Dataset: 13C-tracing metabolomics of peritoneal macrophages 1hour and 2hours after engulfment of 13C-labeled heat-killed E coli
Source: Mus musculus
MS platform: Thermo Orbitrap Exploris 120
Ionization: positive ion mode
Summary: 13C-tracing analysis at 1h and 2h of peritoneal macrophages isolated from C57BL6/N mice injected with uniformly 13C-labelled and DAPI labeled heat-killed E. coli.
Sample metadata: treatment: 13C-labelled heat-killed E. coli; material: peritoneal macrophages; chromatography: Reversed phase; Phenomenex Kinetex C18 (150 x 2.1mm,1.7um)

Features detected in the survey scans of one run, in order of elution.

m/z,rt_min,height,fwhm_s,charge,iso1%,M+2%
174.953,1.39,3.9e4,37,-,-,-
81.521,1.39,8.8e5,2,-,-,-
182.985,1.39,5.7e5,28,-,-,-
70.013,1.39,3.5e5,48,-,-,-
99.531,1.39,2.8e5,13,-,-,-
154.990,1.39,2.7e5,48,-,-,-
125.986,1.39,1.7e5,49,-,-,-
180.990,1.39,4.1e4,40,-,-,-
186.956,1.40,5.9e5,2,-,-,-
110.020,1.40,9.3e5,4,-,-,-
131.974,1.40,1.5e5,44,-,-,-
68.994,1.41,7.4e4,31,-,-,-
77.999,1.42,1.3e5,43,-,-,-
90.009,1.42,1.2e5,19,-,-,-
113.964,1.42,5.1e5,50,1,3,-
81.521,1.43,8.2e5,2,-,-,-
100.510,1.43,4.9e5,6,-,-,-
186.956,1.44,5.9e5,5,-,-,-
119.536,1.44,5.4e4,43,-,-,-
159.969,1.44,2.6e5,21,-,-,-
236.939,1.45,5.6e4,40,-,-,-
88.509,1.45,1.1e5,43,-,-,-
97.515,1.47,2.3e5,42,-,-,-
81.521,1.48,8.4e5,4,-,-,-
130.967,1.48,1.9e5,46,-,-,-
99.014,1.49,2.5e5,44,-,-,-
202.078,1.49,7.3e5,6,-,-,-
100.011,1.50,1.1e5,55,-,-,-
110.020,1.51,8.9e5,4,-,-,-
116.524,1.51,4.6e4,49,-,-,-
118.528,1.51,1.5e5,45,-,-,-
110.542,1.51,9.3e4,52,-,-,-
184.986,1.52,2.0e5,25,-,-,-
219.134,1.52,6.1e4,11,-,-,-
485.812,1.52,4.9e4,29,1,21,-
83.038,1.55,5.7e4,12,-,-,-
100.510,1.56,4.9e5,12,-,-,-
141.114,1.57,2.8e5,42,-,-,-
118.086,1.57,1.8e5,18,-,-,-
156.966,1.57,1.2e5,41,-,-,-
111.020,1.57,8.2e5,5,-,-,-
176.972,1.58,4.6e5,14,1,3,-
159.965,1.59,6.2e4,43,-,-,-
158.964,1.59,4.4e4,2,-,-,-
111.020,1.60,8.0e5,2,-,-,-
204.967,1.60,1.2e5,36,-,-,-
202.078,1.60,7.1e5,6,-,-,-
223.988,1.60,4.4e5,26,-,-,-
99.531,1.61,2.6e5,8,-,-,-
200.972,1.61,3.7e5,56,-,-,-
224.989,1.62,5.2e4,54,-,-,-
184.961,1.62,4.6e4,36,-,-,-
186.956,1.64,7.0e5,10,1,4,-
199.988,1.64,2.7e5,44,-,-,-
467.801,1.64,4.3e4,27,-,-,-
102.128,1.65,1.9e5,2,1,4,-
194.118,1.65,2.2e5,2,1,9,-
465.560,1.66,1.0e5,1,-,-,-
210.112,1.66,5.7e4,2,-,-,-
728.315,1.66,1.3e5,1,2,57,-
360.936,1.66,1.1e5,1,-,-,-
356.946,1.66,7.6e4,1,-,-,-
203.139,1.66,6.2e4,3,-,-,-
323.218,1.67,2.4e5,1,-,-,-
279.702,1.67,1.4e5,1,-,-,-
360.685,1.67,1.3e5,1,-,-,-
102.536,1.67,4.9e4,13,-,-,-
414.207,1.67,4.1e4,1,-,-,-
317.669,1.67,5.8e4,1,-,-,-
638.807,1.67,5.5e4,1,-,-,-
328.666,1.67,5.0e4,1,-,-,-
317.919,1.67,4.0e4,1,-,-,-
373.724,1.68,2.2e5,1,-,-,-
551.309,1.68,6.8e4,1,-,-,-
111.519,1.68,5.2e4,46,-,-,-
321.507,1.68,4.0e4,1,-,-,-
111.020,1.68,9.3e5,5,-,-,-
102.034,1.68,5.8e5,16,-,-,-
366.716,1.68,8.1e4,1,-,-,-
558.317,1.68,6.4e4,1,-,-,-
308.687,1.68,6.1e4,1,-,-,-
522.262,1.68,5.0e4,1,-,-,-
112.018,1.69,4.0e5,30,-,-,-
329.698,1.69,3.8e5,1,-,-,-
243.183,1.69,2.5e5,1,-,-,-
389.543,1.69,2.2e5,1,3,77,-
438.721,1.69,2.1e5,1,-,-,-
527.268,1.69,1.1e5,1,-,-,-
110.522,1.69,1.0e5,43,-,-,-
415.898,1.69,8.2e4,1,-,-,-
830.756,1.69,6.6e4,1,3,82,-
244.166,1.69,5.0e4,2,-,-,-
830.588,1.69,4.7e4,1,3,140,-
235.670,1.69,2.2e5,1,-,-,-
480.244,1.69,1.5e5,1,3,62,-
295.511,1.69,1.3e5,1,-,-,-
280.176,1.69,1.0e5,1,-,-,-
259.171,1.69,9.6e4,1,-,-,-
712.649,1.69,8.3e4,1,-,-,-
712.219,1.69,7.6e4,1,-,-,-
